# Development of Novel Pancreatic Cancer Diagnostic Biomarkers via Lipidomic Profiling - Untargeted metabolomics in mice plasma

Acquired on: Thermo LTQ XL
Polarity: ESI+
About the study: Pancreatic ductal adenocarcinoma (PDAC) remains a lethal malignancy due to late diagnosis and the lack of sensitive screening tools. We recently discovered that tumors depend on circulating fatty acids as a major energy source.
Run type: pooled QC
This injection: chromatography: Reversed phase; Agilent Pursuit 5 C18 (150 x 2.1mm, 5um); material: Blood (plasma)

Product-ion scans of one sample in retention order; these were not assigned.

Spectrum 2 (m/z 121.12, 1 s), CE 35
'60.84' '1000'; '102.81' '822'; '78.81' '456'

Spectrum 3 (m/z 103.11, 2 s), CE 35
'60.74' '1000'; '60.06' '115'; '70.82' '83'; '58.93' '79'; '103.23' '54'

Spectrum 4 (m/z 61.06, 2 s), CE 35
'60.90' '1000'

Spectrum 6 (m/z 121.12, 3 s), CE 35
'60.77' '1000'; '102.91' '792'; '78.76' '439'

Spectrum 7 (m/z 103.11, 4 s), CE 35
'60.86' '1000'; '60.05' '242'; '58.87' '162'; '103.06' '127'; '70.83' '76';
'74.84' '59'; '84.72' '55'

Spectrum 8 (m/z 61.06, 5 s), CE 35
'60.89' '1000'

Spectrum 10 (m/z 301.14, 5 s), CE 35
'245.06' '1000'; '283.10' '436'; '255.15' '166'; '170.95' '120'; '240.99' '108';
'282.34' '93'; '258.99' '87'; '283.99' '80'; '246.13' '79'; '232.94' '64';
'269.15' '47'; '239.69' '40'; '280.92' '40'

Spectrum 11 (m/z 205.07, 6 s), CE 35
'144.82' '1000'; '162.79' '208'; '148.92' '59'

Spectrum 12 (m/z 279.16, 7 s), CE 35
'204.85' '1000'; '148.91' '551'; '223.03' '43'

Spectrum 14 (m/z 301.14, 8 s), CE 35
'245.02' '1000'; '282.96' '619'; '255.22' '192'; '240.98' '100'; '170.88' '97';
'246.12' '84'; '284.10' '80'; '269.19' '71'; '273.01' '63'; '259.06' '60';
'268.31' '49'; '281.03' '45'; '215.10' '43'

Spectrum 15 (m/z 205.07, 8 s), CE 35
'144.87' '1000'; '162.69' '255'; '148.94' '64'

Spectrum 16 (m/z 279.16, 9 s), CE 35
'204.80' '1000'; '148.89' '575'; '222.96' '50'

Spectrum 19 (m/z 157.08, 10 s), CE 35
'138.97' '1000'; '101.93' '716'; '114.83' '306'; '110.90' '160'; '124.92' '121';
'140.02' '104'; '127.86' '103'; '120.94' '102'; '96.88' '97'; '111.89' '77';
'138.02' '62'; '128.89' '57'; '57.00' '50'; '84.86' '46'; '101.00' '43';
'80.91' '40'

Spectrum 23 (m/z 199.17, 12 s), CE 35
'110.96' '1000'; '181.10' '713'; '162.98' '208'; '68.90' '109'; '138.88' '105';
'166.87' '94'; '153.02' '94'; '179.01' '86'; '180.13' '75'; '170.95' '74';
'157.02' '69'; '154.91' '50'; '155.97' '45'

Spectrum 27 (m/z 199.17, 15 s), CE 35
'110.92' '1000'; '181.09' '685'; '162.99' '152'; '167.04' '148'; '156.97' '107';
'68.83' '98'; '138.97' '88'; '179.05' '82'; '171.04' '77'; '152.94' '71';
'180.01' '46'; '182.08' '44'

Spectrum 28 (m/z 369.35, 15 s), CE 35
'301.14' '1000'; '243.18' '845'; '161.11' '820'; '257.38' '671'; '233.20' '661';
'203.22' '544'; '147.09' '523'; '287.27' '489'; '149.08' '471'; '135.02' '466';
'259.29' '458'; '189.13' '449'; '175.02' '448'; '327.22' '447'; '215.20' '413';
'313.21' '391'; '273.28' '375'; '351.17' '372'; '309.07' '318'; '229.18' '305';
'219.27' '260'; '217.15' '252'; '201.21' '242'; '162.99' '237'; '323.28' '235';
'247.21' '203'; '285.21' '186'; '256.72' '183'; '271.24' '182'; '350.16' '171';
'205.21' '162'; '261.23' '160'; '245.26' '131'; '239.13' '127'; '165.03' '125';
'179.03' '122'

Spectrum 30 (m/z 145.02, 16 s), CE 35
'84.81' '1000'; '126.95' '95'

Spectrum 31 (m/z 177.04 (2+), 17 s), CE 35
'144.90' '1000'; '148.89' '292'; '130.78' '225'; '162.77' '216'; '159.04' '60'

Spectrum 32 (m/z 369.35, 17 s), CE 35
'243.11' '1000'; '161.05' '757'; '233.20' '689'; '301.11' '665'; '259.33' '651';
'175.09' '628'; '135.02' '610'; '189.18' '565'; '257.27' '550'; '287.35' '547';
'203.23' '545'; '273.25' '520'; '327.14' '498'; '215.14' '452'; '149.02' '444';
'147.05' '442'; '351.31' '440'; '313.17' '426'; '219.13' '340'; '323.07' '315';
'229.19' '288'; '217.22' '280'; '308.97' '261'; '245.14' '260'; '201.15' '249';
'239.00' '223'; '350.63' '215'; '163.08' '209'; '120.92' '188'; '285.23' '183';
'271.33' '175'; '247.30' '156'; '205.15' '151'; '326.34' '140'; '299.35' '134';
'311.10' '127'

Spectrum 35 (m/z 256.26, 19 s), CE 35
'237.15' '1000'; '238.15' '649'; '239.14' '502'; '214.99' '321'; '219.17' '228';
'213.12' '196'; '194.96' '183'; '197.03' '160'; '148.99' '130'; '84.02' '119';
'223.05' '106'; '171.02' '104'; '214.12' '102'; '211.13' '98'; '225.05' '97';
'224.23' '89'; '198.95' '84'; '160.87' '84'; '227.13' '83'; '120.92' '83';
'181.02' '81'; '82.75' '77'; '96.96' '71'; '183.06' '68'; '94.93' '67';
'209.20' '65'; '208.49' '62'; '80.95' '60'; '163.10' '59'; '195.99' '59';
'108.95' '59'; '185.05' '57'; '87.94' '56'; '228.15' '56'; '167.07' '49';
'156.43' '48'

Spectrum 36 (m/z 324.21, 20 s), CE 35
'305.21' '1000'; '279.14' '669'; '276.98' '594'; '267.08' '569'; '307.25' '556';
'291.19' '496'; '306.36' '428'; '281.04' '411'; '263.19' '400'; '257.08' '381';
'278.12' '354'; '283.16' '282'; '205.11' '264'; '265.14' '262'; '293.29' '255';
'210.87' '234'; '264.17' '214'; '193.13' '209'; '221.13' '190'; '238.96' '184';
'236.98' '172'; '254.93' '169'; '289.26' '168'; '195.11' '166'; '287.25' '160';
'282.17' '155'; '308.71' '149'; '292.19' '142'; '256.43' '141'; '235.26' '140';
'249.17' '139'; '251.17' '131'; '296.61' '129'; '222.21' '120'; '275.27' '119';
'111.02' '119'

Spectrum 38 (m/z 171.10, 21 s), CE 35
'152.97' '1000'; '124.89' '350'; '88.87' '204'; '139.01' '141'; '135.02' '134';
'110.83' '106'; '128.93' '98'; '82.85' '64'; '68.93' '57'; '96.90' '56';
'71.83' '53'; '56.86' '50'; '142.93' '40'

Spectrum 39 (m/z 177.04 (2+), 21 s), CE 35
'144.90' '1000'; '148.88' '290'; '162.71' '260'; '130.88' '188'; '158.84' '76';
'135.02' '46'; '107.84' '41'

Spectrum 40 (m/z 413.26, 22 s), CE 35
'301.18' '1000'; '395.17' '137'; '302.16' '111'; '170.95' '108'; '367.17' '93';
'345.12' '81'; '188.92' '79'; '366.42' '47'; '352.98' '46'; '282.25' '44'

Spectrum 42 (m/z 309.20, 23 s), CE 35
'291.25' '1000'; '263.11' '534'; '267.22' '493'; '221.17' '438'; '277.25' '345';
'249.01' '322'; '240.95' '219'; '265.06' '218'; '292.34' '175'; '251.06' '171';
'273.23' '158'; '193.09' '151'; '289.99' '122'; '252.98' '119'; '237.14' '117';
'195.00' '104'; '281.08' '103'; '247.25' '103'; '235.25' '100'; '116.94' '97';
'225.18' '93'; '179.05' '93'; '280.46' '90'; '206.99' '86'; '108.92' '76';
'266.25' '76'; '276.23' '75'; '173.05' '63'; '176.88' '61'; '111.04' '57';
'236.13' '56'; '181.09' '55'; '282.19' '53'; '224.53' '52'; '160.96' '52';
'209.12' '51'

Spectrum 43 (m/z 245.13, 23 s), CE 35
'227.06' '1000'; '185.06' '974'; '202.96' '629'; '171.02' '601'; '213.07' '501';
'226.08' '414'; '199.04' '334'; '187.05' '300'; '245.04' '198'; '201.97' '182';
'189.04' '181'; '176.97' '177'; '217.04' '169'; '184.21' '140'; '175.01' '138';
'201.05' '98'; '161.04' '98'; '216.18' '97'; '147.05' '84'; '90.86' '82';
'209.19' '80'; '120.98' '76'; '128.96' '74'; '199.98' '68'; '230.37' '63';
'108.02' '62'; '228.07' '61'; '212.04' '61'; '215.14' '56'; '133.00' '54';
'183.04' '53'; '203.99' '53'; '159.25' '53'; '134.97' '51'; '197.36' '49';
'160.31' '48'

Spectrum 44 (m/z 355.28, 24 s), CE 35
'337.25' '1000'; '263.34' '865'; '174.88' '550'; '312.95' '489'; '336.59' '443';
'309.13' '440'; '267.02' '350'; '287.04' '294'; '245.25' '275'; '102.93' '273';
'295.10' '229'; '319.35' '220'; '311.30' '162'; '284.40' '162'; '280.72' '156';
'294.28' '151'; '239.04' '143'; '265.19' '141'; '285.34' '139'; '132.93' '133';
'323.17' '133'; '253.12' '127'; '219.05' '123'; '281.37' '121'; '297.15' '117';
'312.30' '117'; '255.16' '114'; '298.37' '108'; '327.75' '107'; '326.88' '106';
'179.04' '105'; '286.11' '103'; '315.33' '95'; '175.88' '94'; '338.19' '90';
'217.18' '88'

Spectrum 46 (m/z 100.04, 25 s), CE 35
'70.92' '1000'; '82.92' '754'; '80.76' '753'; '72.01' '583'; '99.93' '418';
'70.28' '304'; '56.95' '294'; '58.72' '168'; '72.77' '136'; '58.05' '126';
'78.68' '83'; '66.81' '68'

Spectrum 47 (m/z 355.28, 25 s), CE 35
'337.22' '1000'; '263.25' '684'; '174.94' '592'; '308.98' '477'; '336.60' '463';
'312.94' '437'; '245.27' '426'; '102.81' '351'; '267.08' '295'; '287.05' '284';
'281.26' '260'; '322.87' '251'; '326.84' '241'; '295.15' '221'; '265.28' '186';
'285.10' '184'; '311.23' '144'; '132.97' '135'; '315.39' '130'; '198.96' '123';
'319.30' '118'; '286.03' '112'; '283.10' '110'; '177.20' '108'; '312.15' '108';
'323.57' '104'; '279.20' '102'; '255.02' '95'; '338.05' '91'; '325.48' '90';
'253.21' '86'; '297.06' '79'; '277.08' '77'; '284.44' '74'; '225.12' '74';
'156.95' '73'

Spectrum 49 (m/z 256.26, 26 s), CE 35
'237.12' '1000'; '238.15' '634'; '239.14' '460'; '215.09' '299'; '219.08' '197';
'197.00' '176'; '214.35' '167'; '194.98' '157'; '213.06' '126'; '149.00' '116';
'223.08' '99'; '83.86' '92'; '94.83' '86'; '209.12' '82'; '211.02' '78';
'220.15' '73'; '160.97' '73'; '227.11' '72'; '185.10' '69'; '224.25' '69';
'111.06' '69'; '109.00' '68'; '120.87' '65'; '225.05' '64'; '198.98' '60';
'196.31' '59'; '101.89' '58'; '157.14' '55'; '210.11' '51'; '187.15' '49';
'82.89' '48'; '229.14' '48'; '96.95' '47'; '135.03' '45'; '163.05' '44';
'171.02' '43'

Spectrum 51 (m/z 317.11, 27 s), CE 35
'299.25' '1000'; '257.01' '498'; '298.24' '492'; '271.02' '403'; '285.14' '272';
'274.97' '254'; '105.94' '207'; '259.28' '190'; '139.94' '138'; '227.16' '135';
'256.17' '130'; '248.99' '115'; '281.08' '114'; '300.14' '108'; '273.27' '100';
'258.27' '98'; '231.13' '90'; '272.14' '86'; '101.87' '86'; '289.04' '83';
'274.14' '82'; '317.03' '76'; '245.12' '73'; '297.25' '68'; '229.11' '66';
'186.73' '65'; '203.12' '64'; '225.21' '50'; '279.68' '50'; '288.23' '49';
'270.05' '46'; '214.89' '46'; '287.47' '44'; '284.21' '43'; '244.30' '41';
'141.19' '40'

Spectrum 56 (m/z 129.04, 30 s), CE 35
'110.84' '1000'; '86.78' '330'; '82.98' '281'; '100.98' '176'; '96.80' '149';
'114.87' '120'; '126.96' '119'; '108.91' '88'; '68.84' '64'; '85.89' '63';
'56.89' '62'; '73.93' '54'

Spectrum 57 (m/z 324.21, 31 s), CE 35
'305.08' '1000'; '279.19' '700'; '281.16' '675'; '266.95' '524'; '307.24' '509';
'277.05' '467'; '291.12' '442'; '263.02' '338'; '256.91' '330'; '306.20' '329';
'264.00' '319'; '293.20' '307'; '278.57' '277'; '265.08' '272'; '250.93' '245';
'287.32' '231'; '282.23' '225'; '283.13' '218'; '211.05' '211'; '249.12' '179';
'235.05' '167'; '253.15' '162'; '180.89' '154'; '238.92' '150'; '261.00' '141';
'292.24' '135'; '294.90' '124'; '179.15' '124'; '209.14' '121'; '221.19' '116';
'148.97' '112'; '308.51' '110'; '223.09' '108'; '166.94' '108'; '289.16' '107';
'254.94' '104'

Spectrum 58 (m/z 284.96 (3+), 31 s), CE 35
'266.25' '1000'; '267.20' '803'; '222.94' '795'; '243.10' '396'; '253.18' '395';
'124.83' '271'; '271.15' '226'; '217.05' '219'; '224.98' '188'; '187.02' '181';
'242.34' '144'; '239.12' '136'; '160.91' '121'; '252.14' '99'; '249.16' '93';
'241.46' '81'; '96.96' '77'; '94.92' '75'; '223.97' '75'; '248.18' '71';
'200.93' '66'; '238.29' '58'; '155.00' '57'; '256.96' '54'; '186.06' '52';
'83.97' '51'; '268.19' '47'; '211.05' '43'; '172.23' '40'

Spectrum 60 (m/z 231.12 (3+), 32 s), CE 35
'170.97' '1000'; '213.11' '753'; '199.11' '684'; '189.03' '392'; '174.95' '365';
'212.14' '365'; '161.06' '246'; '186.97' '239'; '169.86' '224'; '202.24' '201';
'203.07' '188'; '184.99' '164'; '214.04' '118'; '188.02' '113'; '231.19' '103';
'156.93' '100'; '162.99' '99'; '197.91' '95'; '159.17' '93'; '147.02' '93';
'174.12' '85'; '143.04' '80'; '184.14' '77'; '216.85' '69'; '172.98' '69';
'144.82' '56'; '172.15' '55'; '216.14' '55'; '185.89' '55'; '124.89' '54';
'138.88' '53'; '111.02' '49'; '134.01' '49'; '117.04' '49'; '132.95' '47';
'175.93' '45'

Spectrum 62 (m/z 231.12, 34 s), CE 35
'170.85' '1000'; '213.05' '864'; '198.91' '832'; '189.01' '636'; '212.23' '548';
'169.93' '388'; '174.99' '336'; '203.05' '312'; '185.08' '310'; '214.12' '252';
'187.07' '222'; '160.95' '208'; '188.08' '187'; '231.17' '183'; '173.09' '173';
'216.43' '166'; '163.11' '149'; '132.96' '134'; '159.11' '117'; '147.11' '116';
'217.35' '111'; '128.87' '102'; '157.11' '98'; '171.86' '94'; '199.89' '89';
'197.14' '84'; '154.99' '78'; '186.02' '77'; '169.01' '76'; '202.16' '74';
'119.03' '64'; '131.10' '61'; '209.94' '52'; '159.80' '49'; '108.96' '49';
'151.09' '48'

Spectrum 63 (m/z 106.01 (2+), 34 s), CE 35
'105.81' '1000'; '87.88' '373'; '76.81' '184'; '86.79' '167'

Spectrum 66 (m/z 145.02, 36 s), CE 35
'84.73' '1000'; '126.93' '105'

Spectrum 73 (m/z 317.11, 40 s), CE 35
'299.29' '1000'; '257.13' '936'; '298.23' '821'; '271.04' '463'; '275.03' '445';
'140.02' '372'; '285.19' '370'; '259.04' '348'; '281.24' '341'; '256.28' '315';
'249.02' '268'; '288.82' '250'; '273.17' '228'; '274.11' '192'; '106.03' '164';
'231.16' '152'; '245.16' '120'; '284.16' '120'; '261.16' '116'; '258.19' '113';
'227.08' '112'; '255.00' '112'; '186.98' '110'; '247.84' '107'; '201.06' '106';
'316.90' '100'; '101.96' '88'; '303.10' '88'; '286.14' '86'; '287.18' '79';
'279.91' '79'; '243.23' '78'; '301.13' '78'; '229.10' '76'; '270.35' '76';
'272.11' '75'

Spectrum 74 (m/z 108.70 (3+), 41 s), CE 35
'66.94' '1000'; '80.86' '560'; '108.82' '447'; '93.80' '176'; '94.81' '128';
'91.91' '95'; '78.90' '84'; '65.86' '83'; '126.84' '70'; '89.92' '64';
'92.72' '55'
